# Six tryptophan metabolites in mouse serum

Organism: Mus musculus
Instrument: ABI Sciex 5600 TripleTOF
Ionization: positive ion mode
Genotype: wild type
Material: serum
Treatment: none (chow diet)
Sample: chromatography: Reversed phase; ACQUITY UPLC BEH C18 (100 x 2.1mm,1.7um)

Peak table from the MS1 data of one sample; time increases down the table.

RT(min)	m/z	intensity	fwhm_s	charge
3.84	137.0587	6.2e2	13	-
3.84	117.9337	2.7e2	73	-
3.84	355.1058	1.5e2	31	-
3.89	155.0687	3.8e2	8	-
3.89	355.0651	3.6e2	10	-
3.89	56.0114	1.8e2	122	-
3.93	194.1171	5.0e2	10	-
3.93	276.9740	4.6e2	21	-
3.93	136.0611	9.6e1	18	-
3.93	81.9365	6.3e1	10	-
3.97	272.1341	1.6e3	21	-
3.97	68.0112	1.1e3	262	-
3.97	276.1798	8.0e2	13	1
3.97	243.0829	3.8e2	10	-
3.97	254.9905	1.5e2	23	-
4.02	346.2202	1.0e3	13	-
4.02	166.0851	7.8e2	13	-
4.02	307.5808	2.0e2	21	-
4.02	127.0379	1.9e2	10	-
4.02	96.9600	1.9e2	26	-
4.02	122.0955	1.5e2	62	-
4.06	639.3793	7.1e2	10	-
4.06	182.0798	6.4e2	13	-
4.06	114.9700	1.4e2	41	-
4.06	233.9819	1.2e2	21	-
4.06	126.9617	1.1e2	13	-
4.06	116.0705	1.1e2	36	-
4.10	271.1141	2.7e3	8	-
4.10	207.0616	1.7e3	13	-
4.10	213.1106	1.7e3	10	-
4.10	230.1373	1.6e3	8	-
4.10	177.0892	7.1e2	16	-
4.10	185.0797	6.6e2	13	-
4.10	195.1004	5.8e2	10	-
4.10	462.1877	3.3e2	16	-
4.10	121.0640	1.6e2	23	-
4.10	237.0719	1.5e2	21	-
4.10	154.9661	1.2e2	21	-
4.10	156.9641	1.1e2	18	-
4.10	341.0916	1.1e2	10	-
4.10	124.9640	1.1e2	44	-
4.10	71.9285	1.1e2	21	-
4.10	136.9221	9.7e1	26	-
4.10	371.3141	9.1e1	16	-
4.15	262.1633	1.1e3	16	-
4.15	181.0838	8.5e2	16	-
4.15	355.0685	8.2e2	49	-
4.15	163.0750	8.1e2	10	-
4.15	229.1529	6.6e2	26	-
4.15	217.1045	4.1e2	10	-
4.15	195.9115	1.2e2	18	-
4.15	245.0770	1.0e2	21	-
4.15	332.9572	8.1e1	21	-
4.19	309.9979	1.9e2	13	-
4.19	159.9624	1.2e2	21	-
4.19	186.9564	1.1e2	21	-
4.19	209.0801	8.9e1	21	-
4.23	225.0721	1.2e3	10	-
4.23	416.2120	4.3e2	18	-
4.23	357.0651	2.6e2	70	-
4.23	173.0782	2.0e2	23	-
4.23	234.9458	1.9e2	26	-
4.23	332.0928	1.4e2	34	-
4.23	210.9216	1.3e2	21	-
4.23	145.0483	1.2e2	21	-
4.28	146.0590	6.5e2	8	-
4.28	139.0737	5.7e2	8	-
4.28	413.2639	1.8e2	23	-
4.32	283.1249	2.3e3	13	-
4.32	190.0485	1.0e3	10	-
4.32	433.2121	5.6e2	16	-
4.32	321.1481	4.7e2	13	-
4.32	327.0887	3.0e2	10	-
4.32	484.1056	2.7e2	23	-
4.32	392.2859	2.7e2	52	-
4.36	141.0897	2.1e3	13	-
4.36	509.1314	1.8e3	18	1
4.36	95.0846	1.3e3	13	-
4.36	281.0987	6.3e2	18	-
4.36	140.0671	6.0e2	23	-
4.36	446.1169	5.7e2	10	-
4.36	244.1526	5.0e2	13	-
4.36	462.1506	4.0e2	16	-
4.40	244.0023	2.3e3	16	-
4.40	127.0740	1.3e3	16	-
4.40	111.0413	9.5e2	16	-
4.40	356.0678	8.5e2	10	-
4.40	81.0692	5.2e2	16	-
4.40	114.0914	5.2e2	10	-
4.40	393.0806	3.7e2	26	-
4.40	255.0583	3.0e2	10	-
4.40	128.9498	1.7e2	62	-
4.40	133.9269	1.2e2	54	-
4.45	201.1089	1.3e3	18	-
4.45	299.0438	8.0e2	10	-
4.45	308.0878	6.6e2	34	-
4.45	404.2161	4.8e2	8	-
4.45	149.0227	2.7e2	83	-
4.45	309.2035	2.4e2	70	-
4.49	182.0777	1.4e3	13	-
4.49	155.1061	5.8e2	10	-
4.49	374.0980	5.3e2	39	-
4.49	252.0847	4.0e2	10	-
4.53	750.4473	4.0e2	28	-
4.53	197.0789	2.1e2	16	-
4.53	218.9674	1.6e2	21	-
4.53	82.9960	1.2e2	28	-
4.58	153.0900	1.8e3	10	-
4.58	171.1007	6.6e2	8	-
4.58	360.1280	5.4e2	10	-
4.58	251.0883	2.7e2	31	-
4.58	121.0637	2.0e2	8	-
4.58	68.9929	1.5e2	57	-
4.58	182.9614	9.0e1	18	-
4.58	60.0436	7.3e1	26	-
4.62	385.6084	1.1e3	16	2
4.62	403.1532	2.2e2	16	-
4.66	319.1338	1.9e3	8	-
4.66	325.0894	5.6e2	21	-
4.66	257.0988	3.5e2	18	-
4.66	241.1051	1.9e2	26	-
4.66	139.0747	1.4e2	18	-
4.66	269.0997	7.6e1	21	-
4.71	416.2124	3.0e2	10	-
4.71	317.1185	2.5e2	16	-
4.71	861.5167	2.2e2	18	-
4.71	190.9321	1.7e2	21	-
4.71	245.0773	1.6e2	23	-
4.71	223.0947	1.5e2	21	-
4.71	210.9229	1.4e2	26	-
4.71	143.9576	1.3e2	62	-
4.71	98.9604	1.0e2	16	-
4.71	207.1004	7.1e1	16	-
4.75	501.2655	8.7e2	10	-
4.75	137.0954	5.3e2	21	-
4.75	208.0932	3.3e2	16	-
4.75	413.2632	2.3e2	23	-
4.75	119.0851	2.0e2	18	-
4.75	89.9390	1.6e2	73	-
4.75	81.9366	9.5e1	16	-
4.79	182.0776	1.6e3	8	-
4.79	490.1835	6.3e2	13	-
4.79	204.0580	3.1e2	13	-
4.79	215.0172	9.7e1	23	-
4.84	318.1903	1.5e3	10	-
4.88	213.1097	2.6e3	16	-
4.88	203.0511	1.1e3	28	-
4.88	195.1001	9.8e2	10	-
4.88	177.0899	9.7e2	18	-
4.88	527.2839	3.5e2	10	-
4.88	263.1381	3.0e2	13	-
4.88	286.1352	2.5e2	8	-
4.92	276.1792	2.1e3	16	1
4.92	289.1243	1.8e3	8	-
4.92	271.1135	8.3e2	18	-
4.92	545.2908	2.3e2	18	-
4.97	153.0897	2.2e3	16	-
4.97	193.0832	3.2e2	34	-
5.01	144.1010	1.3e3	16	-
5.01	125.1063	9.6e2	13	-
5.01	543.2774	9.3e2	23	-
5.01	420.1773	8.1e2	16	-
5.01	307.5832	1.7e2	47	-
5.01	242.0121	1.6e2	18	-
5.05	262.1632	1.6e3	13	-
5.05	257.9798	1.5e3	23	1
5.05	199.0954	1.1e3	10	-
5.05	221.0775	9.2e2	13	-
5.05	232.9765	8.7e2	18	-
5.05	134.0595	7.3e2	23	-
5.05	132.0437	4.2e2	18	-
5.05	377.9289	3.2e2	18	-
5.05	265.0999	3.0e2	23	-
5.05	233.9806	2.7e2	31	-
5.05	277.0124	1.8e2	18	-
5.05	436.3399	1.5e2	39	-
5.05	249.1838	1.3e2	96	-
5.10	308.9619	7.9e2	21	-
5.10	290.9900	7.2e2	16	-
5.10	492.9703	4.9e2	21	-
5.10	269.0079	4.4e2	13	-
5.10	358.2005	4.3e2	13	-
5.10	340.9641	3.0e2	13	-
5.10	133.0507	2.4e2	18	-
5.10	399.9784	2.4e2	21	-
5.10	214.0162	2.1e2	16	-
5.14	230.1382	2.2e2	10	-
5.14	55.0068	1.9e2	54	-
5.18	207.0619	2.8e3	13	-
5.18	232.1536	2.8e3	10	-
5.18	183.1010	1.2e3	13	-
5.18	137.0947	7.6e2	8	-
5.18	165.0905	6.7e2	10	-
5.18	185.0800	5.4e2	26	-
5.18	155.1057	4.1e2	8	-
5.18	149.0587	2.5e2	10	-
5.18	642.3424	1.6e2	21	-
5.22	239.0885	1.5e3	8	-
5.22	612.3336	8.4e2	18	1
5.22	572.3414	2.5e2	16	-
